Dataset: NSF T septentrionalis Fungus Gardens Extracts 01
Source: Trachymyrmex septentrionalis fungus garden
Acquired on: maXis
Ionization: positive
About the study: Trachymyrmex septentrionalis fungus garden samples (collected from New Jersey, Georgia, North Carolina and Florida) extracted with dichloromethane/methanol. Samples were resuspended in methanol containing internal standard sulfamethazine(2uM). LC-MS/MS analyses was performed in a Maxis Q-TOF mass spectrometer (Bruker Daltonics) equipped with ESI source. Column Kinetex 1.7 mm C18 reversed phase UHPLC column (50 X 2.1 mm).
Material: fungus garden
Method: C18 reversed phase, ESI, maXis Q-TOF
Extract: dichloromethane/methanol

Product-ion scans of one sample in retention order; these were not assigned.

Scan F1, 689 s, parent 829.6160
m/z:
225.045, 233.232, 239.094, 266.994, 281.052, 285.006, 299.058, 300.066, 307.176, 313.121, 344.975, 355.071, 356.065, 359.029, 359.302, 360.030, 373.078, 416.029, 429.077, 479.322, 580.363, 604.552, 640.484, 705.503, 751.592, 826.636, 827.601, 829.611
Int.:
21, 9, 17, 14, 16, 11, 37, 11, 9, 10, 11, 52, 17, 13, 14, 10, 15, 10, 13, 26, 9, 12, 10, 8, 10, 14, 41, 100

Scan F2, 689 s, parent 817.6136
m/z:
173.153, 189.159, 253.138, 262.167, 267.272, 340.300, 448.336, 451.376, 483.401, 516.371, 519.360, 523.439, 591.497, 633.539, 659.514, 705.480, 707.509, 729.523, 762.492, 763.496, 784.584, 802.236, 802.555, 813.612, 814.557, 815.069, 815.601, 817.608
Int.:
18, 16, 20, 17, 16, 21, 14, 13, 13, 13, 19, 18, 15, 17, 13, 20, 15, 13, 13, 16, 15, 12, 12, 18, 34, 23, 76, 100

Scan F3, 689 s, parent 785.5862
m/z:
179.140, 196.104, 253.193, 270.961, 277.222, 334.240, 375.094, 383.207, 465.486, 492.324, 496.260, 509.379, 529.353, 551.332, 607.513, 613.481, 614.475, 615.502, 620.512, 665.457, 721.543, 727.504, 729.558, 750.571, 782.497, 783.207, 783.562, 785.588
Int.:
5, 3, 3, 3, 3, 3, 3, 3, 3, 4, 3, 4, 8, 3, 3, 3, 6, 7, 4, 4, 3, 7, 3, 3, 4, 5, 12, 100

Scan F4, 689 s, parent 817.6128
m/z:
268.120, 298.279, 435.318, 468.246, 517.377, 519.361, 524.401, 547.406, 559.368, 649.437, 685.454, 727.507, 737.381, 742.415, 748.485, 758.952, 760.681, 780.578, 784.540, 796.983, 799.406, 813.630, 814.564, 814.623, 815.091, 815.598, 816.056, 817.610
Int.:
10, 8, 8, 11, 9, 9, 8, 14, 9, 9, 8, 11, 8, 9, 13, 11, 8, 10, 10, 9, 8, 15, 15, 34, 15, 41, 14, 100

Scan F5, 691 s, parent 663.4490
m/z:
181.091, 215.043, 237.219, 286.253, 327.174, 333.288, 348.323, 349.324, 351.301, 352.296, 369.306, 374.225, 387.319, 411.356, 437.335, 439.200, 440.202, 495.263, 495.413, 496.268, 551.320, 552.331, 607.385, 608.389, 609.397, 629.449, 660.650, 663.441
Int.:
18, 14, 20, 12, 17, 23, 12, 15, 62, 19, 21, 17, 17, 16, 16, 40, 19, 100, 12, 53, 67, 45, 14, 22, 15, 14, 18, 17

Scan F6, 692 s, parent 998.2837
m/z:
225.044, 266.999, 275.134, 281.049, 285.004, 297.075, 299.058, 300.061, 301.064, 341.015, 355.069, 356.062, 357.075, 359.028, 360.025, 361.028, 371.098, 372.098, 373.079, 416.035, 418.996, 429.090, 430.095, 445.119, 503.108, 757.511, 843.627, 995.720
Int.:
11, 11, 7, 11, 8, 6, 19, 15, 7, 9, 100, 10, 15, 38, 12, 5, 18, 10, 17, 7, 7, 29, 15, 12, 6, 5, 5, 6

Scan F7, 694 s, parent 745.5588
m/z:
194.999, 198.081, 265.256, 281.133, 326.185, 331.359, 343.330, 428.219, 443.333, 447.272, 449.203, 490.322, 491.327, 549.483, 551.516, 579.347, 603.508, 606.553, 616.400, 616.515, 708.617, 709.546, 741.506, 742.510, 743.510, 743.571, 743.707, 745.559
Int.:
24, 7, 5, 6, 7, 6, 9, 5, 6, 6, 6, 8, 10, 11, 6, 5, 10, 6, 6, 5, 7, 6, 7, 17, 10, 9, 8, 100

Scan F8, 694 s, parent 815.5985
m/z:
226.115, 234.157, 239.228, 252.097, 265.019, 296.714, 314.094, 323.149, 370.156, 424.213, 443.255, 461.354, 474.364, 519.364, 521.393, 533.363, 549.473, 560.357, 561.369, 576.516, 613.470, 616.523, 757.564, 811.552, 811.614, 812.609, 813.590, 815.596
Int.:
5, 7, 5, 4, 5, 4, 6, 4, 5, 4, 5, 7, 6, 6, 5, 5, 6, 5, 5, 5, 8, 5, 5, 6, 10, 33, 25, 100

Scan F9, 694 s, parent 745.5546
m/z:
195.003, 197.063, 197.090, 236.128, 237.183, 265.245, 279.073, 280.081, 313.266, 344.989, 422.319, 449.185, 470.365, 549.479, 559.504, 571.461, 579.372, 590.473, 603.532, 604.539, 615.496, 636.457, 680.481, 741.504, 742.520, 742.724, 743.521, 745.559
Int.:
18, 7, 9, 10, 6, 8, 9, 8, 9, 8, 11, 7, 9, 9, 6, 14, 6, 8, 14, 6, 8, 6, 9, 13, 20, 9, 27, 100

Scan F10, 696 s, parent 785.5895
m/z:
319.223, 354.056, 368.142, 417.277, 427.215, 431.318, 462.357, 464.154, 464.353, 467.359, 498.350, 530.366, 613.487, 615.505, 615.600, 641.518, 727.467, 728.484, 729.468, 729.501, 740.408, 781.688, 782.699, 782.848, 783.182, 783.231, 783.570, 785.586
Int.:
6, 4, 5, 5, 4, 5, 3, 4, 4, 4, 4, 4, 4, 8, 3, 5, 8, 9, 4, 4, 3, 5, 3, 4, 4, 5, 37, 100

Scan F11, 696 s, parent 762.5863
m/z:
197.077, 209.103, 318.164, 355.061, 372.298, 377.257, 382.237, 448.341, 462.288, 492.331, 494.342, 538.351, 579.364, 604.463, 606.474, 607.478, 641.519, 650.464, 651.464, 660.509, 705.491, 706.509, 748.564, 758.553, 759.551, 759.593, 760.690, 762.584
Int.:
19, 14, 14, 15, 16, 16, 17, 35, 15, 16, 21, 15, 21, 18, 35, 14, 37, 29, 21, 15, 34, 32, 28, 16, 18, 28, 17, 100

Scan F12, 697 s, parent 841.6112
m/z:
242.130, 261.218, 265.108, 313.277, 339.287, 373.077, 443.211, 507.365, 521.407, 523.360, 545.379, 546.372, 559.362, 560.374, 566.407, 581.261, 639.502, 639.584, 727.475, 775.597, 779.543, 781.184, 781.516, 785.635, 824.609, 839.578, 839.732, 841.620
Int.:
8, 9, 7, 7, 9, 9, 6, 10, 7, 8, 12, 9, 6, 11, 6, 8, 9, 6, 10, 9, 6, 8, 6, 9, 6, 8, 6, 100

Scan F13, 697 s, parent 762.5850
m/z:
288.999, 323.251, 379.260, 380.204, 383.135, 438.271, 448.340, 465.312, 491.320, 494.345, 513.118, 525.361, 579.351, 579.385, 606.470, 607.466, 622.494, 641.516, 650.454, 705.491, 706.497, 717.472, 723.515, 748.548, 759.567, 759.847, 760.634, 762.580
Int.:
10, 8, 8, 9, 8, 12, 7, 10, 8, 9, 8, 11, 11, 8, 30, 8, 9, 20, 34, 24, 14, 8, 7, 9, 18, 8, 8, 100

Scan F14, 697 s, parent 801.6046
m/z:
233.203, 251.236, 254.137, 413.303, 475.368, 487.332, 516.316, 518.341, 521.354, 549.361, 577.515, 605.532, 616.500, 617.536, 641.505, 685.371, 687.444, 757.574, 767.539, 780.551, 797.529, 797.589, 798.532, 798.615, 799.547, 799.597, 799.677, 799.829
Int.:
63, 45, 31, 37, 29, 39, 36, 28, 39, 39, 37, 74, 32, 28, 56, 32, 41, 75, 30, 39, 29, 58, 39, 33, 96, 100, 58, 37

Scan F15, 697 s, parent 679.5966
m/z:
189.163, 235.198, 247.088, 351.298, 367.298, 378.295, 379.333, 380.319, 385.300, 389.250, 439.203, 495.265, 496.278, 523.407, 551.328, 552.326, 564.489, 565.366, 607.398, 608.390, 615.500, 621.413, 663.428, 663.466, 663.578, 676.627, 677.424, 677.668
Int.:
12, 8, 8, 12, 8, 12, 12, 11, 23, 8, 8, 54, 23, 10, 100, 18, 10, 10, 19, 16, 23, 10, 15, 12, 8, 10, 11, 11

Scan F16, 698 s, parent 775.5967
m/z:
225.045, 229.004, 245.092, 270.181, 270.979, 281.050, 284.998, 297.163, 305.022, 313.276, 313.292, 341.020, 343.035, 355.065, 371.095, 393.287, 406.303, 477.423, 479.367, 502.409, 517.339, 615.499, 686.509, 766.484, 771.572, 772.563, 773.594, 775.599
Int.:
14, 8, 9, 8, 10, 12, 8, 9, 9, 13, 13, 17, 9, 26, 9, 9, 11, 8, 10, 9, 13, 14, 9, 8, 9, 21, 61, 100

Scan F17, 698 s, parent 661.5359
m/z:
277.123, 327.341, 351.289, 364.267, 369.304, 383.150, 388.254, 391.199, 421.298, 447.263, 459.089, 476.232, 495.263, 495.296, 505.335, 515.370, 520.239, 521.319, 551.309, 552.341, 559.189, 567.431, 580.485, 645.476, 658.526, 659.492, 659.541, 661.542
Int.:
8, 10, 9, 13, 36, 16, 17, 9, 11, 8, 10, 11, 27, 17, 12, 8, 8, 11, 14, 18, 11, 11, 10, 13, 12, 10, 12, 100

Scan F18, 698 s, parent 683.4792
m/z:
191.108, 239.060, 239.101, 299.125, 314.216, 335.222, 349.275, 352.284, 367.305, 385.305, 403.315, 439.194, 495.264, 496.273, 540.343, 551.330, 552.340, 585.472, 586.481, 592.509, 607.380, 612.981, 613.601, 615.497, 616.498, 647.432, 663.446, 681.562
Int.:
30, 26, 18, 20, 18, 20, 29, 23, 31, 26, 29, 24, 97, 28, 22, 43, 53, 28, 46, 25, 43, 19, 22, 100, 36, 21, 33, 31

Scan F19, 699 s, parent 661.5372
m/z:
233.176, 237.218, 309.289, 321.234, 336.188, 345.792, 351.298, 352.284, 388.243, 411.264, 438.272, 439.188, 445.898, 459.400, 495.265, 496.284, 538.489, 549.485, 551.324, 552.332, 560.475, 581.494, 656.188, 658.552, 658.644, 659.522, 659.638, 661.539
Int.:
8, 5, 5, 6, 7, 2, 9, 12, 4, 5, 4, 6, 3, 5, 20, 5, 5, 7, 15, 2, 5, 5, 3, 3, 8, 7, 3, 100

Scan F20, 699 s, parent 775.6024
m/z:
195.169, 196.100, 209.041, 217.179, 314.269, 355.071, 356.072, 373.074, 411.201, 415.039, 427.219, 430.085, 475.342, 477.354, 496.291, 500.390, 503.138, 554.003, 579.374, 583.518, 615.498, 623.007, 760.614, 772.192, 772.577, 773.581, 774.073, 775.606
Int.:
9, 11, 12, 7, 7, 13, 8, 12, 8, 7, 7, 12, 11, 12, 7, 7, 10, 11, 9, 8, 21, 13, 7, 8, 13, 82, 14, 100

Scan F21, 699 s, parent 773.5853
m/z:
195.011, 197.081, 201.160, 266.137, 285.009, 299.063, 337.263, 338.245, 355.076, 365.092, 371.100, 401.278, 475.354, 477.352, 478.368, 491.166, 517.346, 518.335, 524.238, 577.514, 606.565, 615.518, 616.495, 639.481, 685.504, 739.566, 771.584, 773.586
Int.:
5, 7, 5, 6, 5, 6, 4, 5, 8, 5, 6, 5, 6, 5, 5, 5, 12, 6, 7, 5, 5, 6, 13, 5, 5, 5, 15, 100

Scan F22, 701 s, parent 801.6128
m/z:
180.997, 191.071, 225.071, 234.160, 339.291, 475.359, 482.394, 502.355, 505.388, 516.330, 525.370, 545.391, 547.357, 558.410, 563.024, 599.498, 620.908, 641.512, 645.466, 718.550, 757.580, 768.536, 769.480, 797.739, 798.562, 799.608, 800.038, 801.606
Int.:
9, 9, 21, 6, 6, 5, 5, 7, 8, 5, 5, 5, 6, 8, 5, 8, 7, 12, 9, 6, 5, 9, 7, 7, 5, 78, 5, 100

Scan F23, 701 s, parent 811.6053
m/z:
195.009, 197.080, 222.190, 249.074, 293.062, 295.082, 496.412, 497.384, 498.384, 501.355, 515.419, 517.395, 526.372, 529.355, 537.390, 541.211, 577.530, 592.994, 597.415, 618.530, 618.570, 619.523, 630.476, 639.461, 641.520, 808.637, 808.709, 811.602
Int.:
10, 9, 9, 7, 9, 8, 7, 10, 9, 8, 8, 8, 7, 12, 9, 7, 8, 8, 8, 13, 9, 8, 8, 7, 16, 10, 9, 100

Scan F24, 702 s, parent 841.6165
m/z:
188.088, 231.202, 319.227, 373.193, 374.208, 429.280, 495.274, 533.041, 535.402, 541.379, 545.396, 546.382, 547.397, 559.354, 562.361, 567.412, 569.397, 576.511, 582.684, 640.505, 649.418, 727.486, 795.614, 836.006, 838.569, 838.626, 839.574, 841.615
Int.:
4, 6, 3, 4, 4, 7, 3, 5, 3, 3, 6, 7, 4, 3, 4, 3, 4, 3, 4, 5, 4, 3, 3, 3, 4, 3, 6, 100

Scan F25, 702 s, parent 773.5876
m/z:
194.999, 197.076, 204.180, 215.130, 286.006, 321.237, 355.069, 356.175, 373.090, 416.064, 429.091, 454.350, 459.289, 475.335, 517.354, 579.522, 594.530, 598.622, 602.464, 615.480, 641.501, 642.504, 706.524, 718.578, 769.664, 770.632, 771.577, 773.590
Int.:
6, 13, 6, 6, 6, 7, 16, 6, 6, 6, 6, 8, 9, 11, 33, 6, 8, 12, 6, 7, 7, 11, 7, 8, 8, 6, 77, 100

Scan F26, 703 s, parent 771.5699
m/z:
197.119, 205.108, 234.163, 235.096, 265.283, 309.230, 323.290, 389.279, 453.359, 467.313, 475.328, 489.326, 490.333, 496.371, 517.349, 518.362, 576.503, 595.533, 597.490, 615.492, 685.505, 727.435, 727.480, 737.169, 754.519, 768.644, 769.537, 771.570
Int.:
4, 5, 5, 4, 5, 5, 5, 4, 4, 7, 5, 6, 5, 4, 9, 4, 5, 5, 4, 4, 4, 4, 5, 4, 7, 4, 7, 100

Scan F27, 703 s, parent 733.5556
m/z:
211.096, 227.126, 237.080, 241.078, 243.079, 280.261, 363.216, 455.347, 456.334, 477.231, 477.303, 479.346, 480.240, 505.354, 535.094, 545.467, 579.362, 580.358, 590.510, 593.379, 616.587, 617.518, 717.496, 719.509, 720.519, 730.589, 731.555, 733.555
Int.:
4, 4, 4, 4, 5, 5, 4, 5, 5, 4, 5, 6, 4, 7, 4, 8, 5, 4, 4, 17, 4, 4, 5, 24, 5, 7, 12, 100

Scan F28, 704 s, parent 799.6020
m/z:
225.015, 225.072, 252.090, 266.088, 276.186, 297.281, 319.219, 335.030, 339.287, 355.297, 395.366, 481.389, 482.393, 501.356, 524.391, 545.350, 600.470, 603.546, 620.565, 625.519, 655.489, 710.475, 731.575, 796.631, 797.219, 797.576, 797.637, 799.597
Int.:
7, 8, 6, 10, 6, 6, 6, 6, 6, 6, 6, 6, 9, 7, 6, 6, 6, 6, 10, 7, 6, 6, 6, 10, 15, 13, 11, 100

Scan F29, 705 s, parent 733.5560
m/z:
211.092, 211.199, 212.096, 228.130, 405.342, 419.370, 452.291, 455.342, 467.234, 477.319, 478.323, 505.344, 506.364, 523.471, 524.484, 545.458, 579.368, 616.552, 673.527, 717.536, 719.516, 720.514, 729.481, 730.550, 730.612, 731.415, 731.565, 733.552
Int.:
7, 3, 4, 3, 3, 3, 2, 5, 4, 8, 5, 7, 7, 6, 3, 4, 5, 4, 3, 3, 15, 4, 4, 8, 3, 3, 7, 100

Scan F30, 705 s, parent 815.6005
m/z:
167.998, 187.110, 198.971, 211.055, 213.070, 217.081, 515.377, 528.336, 531.338, 557.337, 568.236, 573.496, 586.385, 596.705, 622.471, 645.590, 728.517, 756.464, 756.541, 757.540, 781.543, 782.573, 784.605, 794.581, 811.545, 813.358, 813.586, 815.603
Int.:
7, 5, 5, 10, 10, 7, 6, 5, 12, 5, 6, 5, 5, 5, 6, 6, 5, 6, 6, 7, 15, 7, 5, 5, 6, 4, 70, 100

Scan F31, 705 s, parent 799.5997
m/z:
228.135, 233.231, 293.174, 321.248, 463.225, 463.322, 476.426, 483.383, 493.396, 501.266, 503.380, 515.335, 519.171, 545.340, 563.314, 641.510, 642.545, 729.589, 736.425, 738.669, 763.605, 786.532, 796.889, 797.223, 797.540, 797.591, 797.625, 799.601
Int.:
5, 5, 6, 6, 5, 6, 6, 6, 4, 5, 5, 5, 5, 5, 5, 11, 7, 7, 7, 5, 5, 5, 5, 5, 5, 6, 4, 100

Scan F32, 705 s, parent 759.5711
m/z:
211.094, 212.093, 250.114, 362.206, 380.205, 483.210, 488.368, 494.362, 503.332, 505.344, 506.345, 523.012, 531.461, 538.340, 550.474, 571.470, 572.463, 578.946, 606.471, 641.505, 650.461, 651.463, 744.627, 748.024, 755.526, 756.547, 757.560, 759.572
Int.:
3, 2, 2, 1, 2, 2, 2, 2, 4, 5, 1, 2, 1, 2, 1, 6, 3, 1, 2, 2, 5, 4, 1, 1, 2, 1, 4, 100

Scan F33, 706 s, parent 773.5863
m/z:
198.995, 208.104, 215.130, 225.046, 278.284, 297.081, 344.983, 355.067, 356.076, 359.025, 360.239, 375.249, 399.236, 429.095, 471.004, 500.335, 515.336, 517.349, 597.488, 615.484, 616.499, 659.486, 715.591, 769.762, 770.633, 771.575, 771.657, 773.583
Int.:
9, 9, 9, 16, 8, 8, 9, 15, 8, 21, 9, 8, 9, 9, 9, 8, 13, 17, 13, 8, 9, 8, 13, 9, 10, 62, 13, 100

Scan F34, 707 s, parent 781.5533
m/z:
169.080, 209.016, 234.175, 300.054, 322.194, 334.866, 357.067, 361.026, 395.264, 399.250, 491.378, 503.319, 506.372, 507.354, 509.371, 525.316, 526.947, 528.322, 621.479, 666.468, 711.565, 719.536, 720.543, 727.532, 741.484, 778.561, 779.474, 781.553
Int.:
9, 7, 7, 8, 6, 7, 7, 12, 6, 10, 8, 7, 6, 8, 10, 9, 6, 16, 7, 7, 6, 8, 6, 9, 15, 8, 6, 100

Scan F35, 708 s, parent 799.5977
m/z:
225.074, 227.127, 240.242, 313.273, 319.228, 454.219, 481.392, 483.378, 483.403, 491.360, 516.465, 517.331, 519.347, 603.529, 619.479, 623.499, 641.514, 678.488, 741.577, 749.583, 752.548, 766.592, 778.556, 796.588, 796.881, 797.221, 797.590, 799.600
Int.:
9, 9, 8, 12, 20, 7, 9, 9, 9, 7, 7, 9, 8, 8, 10, 8, 8, 8, 10, 9, 9, 8, 8, 9, 7, 8, 76, 100

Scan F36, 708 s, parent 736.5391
m/z:
183.065, 237.223, 257.032, 327.075, 367.296, 368.351, 383.356, 431.265, 453.209, 465.357, 467.373, 468.262, 526.343, 547.464, 577.512, 579.359, 581.357, 592.441, 593.370, 594.372, 599.496, 599.768, 660.091, 719.515, 720.522, 721.528, 733.547, 734.560
Int.:
9, 8, 7, 7, 8, 12, 8, 10, 7, 10, 11, 7, 8, 8, 12, 24, 7, 8, 32, 17, 21, 7, 8, 100, 62, 10, 16, 20

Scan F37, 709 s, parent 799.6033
m/z:
163.978, 197.112, 290.202, 371.240, 393.302, 473.359, 481.368, 483.349, 498.335, 515.328, 519.366, 534.359, 544.374, 545.318, 553.192, 579.512, 599.489, 625.450, 729.569, 741.484, 741.565, 742.507, 748.546, 755.544, 795.584, 797.212, 797.600, 799.606
Int.:
8, 10, 10, 8, 9, 9, 7, 9, 9, 12, 9, 8, 12, 8, 11, 8, 15, 14, 8, 14, 18, 12, 9, 10, 16, 10, 71, 100

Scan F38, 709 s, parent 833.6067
m/z:
239.085, 239.108, 257.104, 267.090, 268.157, 299.034, 341.026, 386.270, 546.346, 549.369, 552.340, 566.523, 569.388, 570.263, 682.517, 748.482, 771.590, 772.565, 780.628, 786.641, 802.629, 829.617, 830.612, 830.729, 831.536, 831.627, 832.099, 833.607
Int.:
9, 7, 10, 12, 7, 8, 10, 7, 11, 8, 11, 9, 7, 8, 7, 7, 9, 12, 8, 8, 8, 17, 18, 8, 7, 25, 8, 100

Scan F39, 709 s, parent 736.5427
m/z:
177.165, 207.136, 222.943, 257.226, 322.307, 339.289, 415.220, 453.213, 453.243, 454.222, 466.357, 577.509, 579.358, 580.367, 581.362, 593.370, 594.375, 599.493, 617.549, 707.610, 717.564, 719.512, 720.515, 722.520, 733.555, 734.556, 734.635, 736.550
Int.:
7, 8, 9, 11, 7, 8, 11, 15, 11, 8, 7, 19, 35, 15, 10, 44, 20, 26, 7, 9, 8, 100, 23, 9, 29, 14, 11, 9

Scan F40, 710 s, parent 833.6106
m/z:
239.095, 249.224, 261.220, 267.084, 268.089, 279.223, 281.136, 287.092, 308.120, 476.020, 509.290, 533.397, 633.039, 650.505, 743.566, 745.492, 762.499, 773.591, 797.560, 804.570, 815.610, 816.483, 829.623, 830.613, 830.689, 831.593, 831.642, 833.603
Int.:
11, 6, 8, 13, 9, 10, 9, 6, 9, 7, 7, 9, 5, 6, 7, 6, 13, 7, 6, 7, 5, 6, 17, 14, 11, 12, 15, 100

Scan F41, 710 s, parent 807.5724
m/z:
183.005, 226.088, 255.123, 294.964, 477.230, 497.389, 533.377, 537.370, 548.357, 549.378, 557.294, 560.128, 602.559, 651.015, 741.551, 748.477, 748.555, 751.452, 752.537, 789.452, 803.590, 804.580, 804.641, 804.713, 805.526, 805.572, 805.613, 807.566
Int.:
17, 18, 12, 14, 12, 8, 13, 12, 10, 8, 11, 8, 8, 10, 7, 10, 8, 11, 10, 13, 13, 26, 20, 10, 11, 8, 10, 100

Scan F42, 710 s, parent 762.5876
m/z:
189.169, 227.126, 242.124, 267.266, 306.160, 327.232, 375.270, 390.198, 408.198, 482.335, 494.349, 504.410, 505.345, 509.376, 538.328, 575.484, 594.381, 604.501, 606.479, 609.383, 632.469, 650.464, 651.457, 652.489, 743.566, 759.571, 760.566, 762.587
Int.:
4, 6, 5, 5, 3, 3, 3, 4, 7, 4, 5, 3, 3, 4, 16, 5, 4, 4, 7, 3, 4, 27, 16, 8, 5, 32, 35, 100

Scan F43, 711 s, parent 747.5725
m/z:
195.003, 197.075, 236.156, 275.155, 284.137, 293.142, 435.072, 445.258, 447.236, 467.354, 468.279, 474.373, 509.418, 549.478, 551.494, 554.513, 575.424, 604.549, 629.524, 633.422, 689.560, 741.134, 743.495, 744.524, 744.831, 745.499, 745.562, 747.568
Int.:
18, 10, 10, 7, 10, 8, 8, 6, 6, 7, 7, 8, 10, 7, 10, 7, 9, 15, 7, 10, 10, 8, 6, 22, 7, 21, 32, 100

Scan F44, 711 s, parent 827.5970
m/z:
205.052, 223.100, 225.070, 229.040, 251.080, 264.087, 285.098, 289.084, 339.283, 391.204, 509.404, 545.345, 546.363, 568.327, 572.353, 573.378, 577.532, 625.513, 677.444, 737.543, 759.566, 762.493, 767.574, 771.576, 824.579, 825.584, 825.622, 827.602
Int.:
5, 6, 15, 5, 6, 6, 13, 7, 5, 6, 5, 23, 7, 7, 5, 5, 7, 5, 5, 5, 12, 9, 6, 6, 14, 22, 14, 100

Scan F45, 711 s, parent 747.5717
m/z:
195.007, 197.076, 223.213, 233.175, 272.198, 322.277, 383.204, 489.320, 489.414, 491.340, 494.345, 517.357, 551.504, 573.484, 599.503, 607.472, 616.473, 631.392, 687.536, 690.001, 743.517, 744.509, 744.557, 745.478, 745.569, 745.667, 745.848, 747.568
Int.:
7, 23, 9, 7, 7, 8, 6, 5, 6, 15, 6, 6, 11, 19, 6, 5, 5, 6, 5, 5, 17, 15, 8, 21, 32, 7, 6, 100

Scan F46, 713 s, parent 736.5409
m/z:
214.103, 249.075, 311.252, 320.287, 364.292, 408.768, 441.282, 453.217, 491.374, 552.490, 577.515, 578.430, 579.358, 580.361, 582.907, 593.362, 594.364, 599.504, 627.377, 639.518, 697.488, 719.518, 720.459, 720.515, 721.519, 721.628, 733.548, 734.556
Int.:
6, 8, 7, 6, 6, 6, 6, 9, 7, 6, 9, 6, 16, 12, 7, 18, 5, 11, 6, 6, 6, 100, 6, 31, 6, 6, 12, 15

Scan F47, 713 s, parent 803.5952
m/z:
195.002, 197.035, 231.164, 243.156, 280.240, 353.197, 460.315, 493.408, 495.369, 507.386, 519.362, 520.341, 528.347, 577.522, 657.516, 741.499, 741.557, 742.490, 743.584, 747.573, 767.447, 767.535, 799.599, 800.554, 800.614, 801.584, 801.673, 803.597
Int.:
10, 12, 14, 11, 13, 9, 8, 9, 9, 9, 8, 10, 10, 12, 10, 8, 17, 8, 8, 10, 12, 10, 27, 11, 25, 56, 9, 100

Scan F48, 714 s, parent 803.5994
m/z:
298.050, 445.343, 474.329, 501.312, 547.371, 551.506, 570.459, 640.544, 688.569, 689.518, 707.529, 716.545, 741.486, 742.499, 743.568, 744.401, 744.607, 748.582, 759.615, 768.553, 788.502, 799.601, 800.613, 800.717, 800.761, 801.608, 801.684, 803.603
Int.:
9, 12, 10, 10, 11, 10, 12, 11, 8, 8, 11, 9, 9, 9, 18, 13, 12, 9, 8, 18, 10, 21, 21, 9, 11, 60, 10, 100

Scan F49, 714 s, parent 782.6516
m/z:
221.223, 229.153, 292.229, 313.273, 327.069, 327.231, 327.292, 355.065, 356.073, 383.242, 467.367, 491.369, 511.347, 576.525, 579.502, 593.530, 615.484, 652.643, 660.620, 707.464, 720.513, 741.503, 742.527, 750.574, 763.589, 779.690, 780.589, 780.622
Int.:
20, 15, 17, 20, 18, 28, 18, 25, 42, 16, 100, 30, 16, 18, 16, 22, 22, 16, 18, 21, 19, 44, 19, 20, 16, 18, 34, 30

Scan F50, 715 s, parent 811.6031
m/z:
211.099, 266.103, 268.220, 311.291, 327.229, 341.198, 463.341, 491.377, 495.372, 505.347, 507.383, 515.376, 529.334, 531.193, 531.392, 576.499, 578.521, 645.395, 650.424, 651.421, 713.497, 743.583, 795.666, 807.577, 807.655, 808.454, 809.608, 811.607
Int.:
9, 5, 5, 5, 5, 4, 5, 8, 5, 5, 11, 5, 7, 5, 7, 5, 5, 5, 6, 5, 6, 5, 5, 8, 5, 6, 9, 100

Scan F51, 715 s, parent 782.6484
m/z:
195.000, 211.101, 227.125, 227.149, 237.254, 282.248, 313.279, 367.258, 405.358, 438.293, 467.370, 468.384, 481.352, 483.357, 509.383, 511.407, 523.338, 532.359, 553.344, 575.499, 582.878, 719.507, 741.487, 742.502, 762.617, 779.486, 780.535, 780.609
Int.:
22, 30, 46, 37, 23, 25, 28, 25, 25, 21, 100, 54, 47, 23, 47, 22, 24, 24, 30, 23, 34, 43, 22, 29, 28, 25, 29, 37
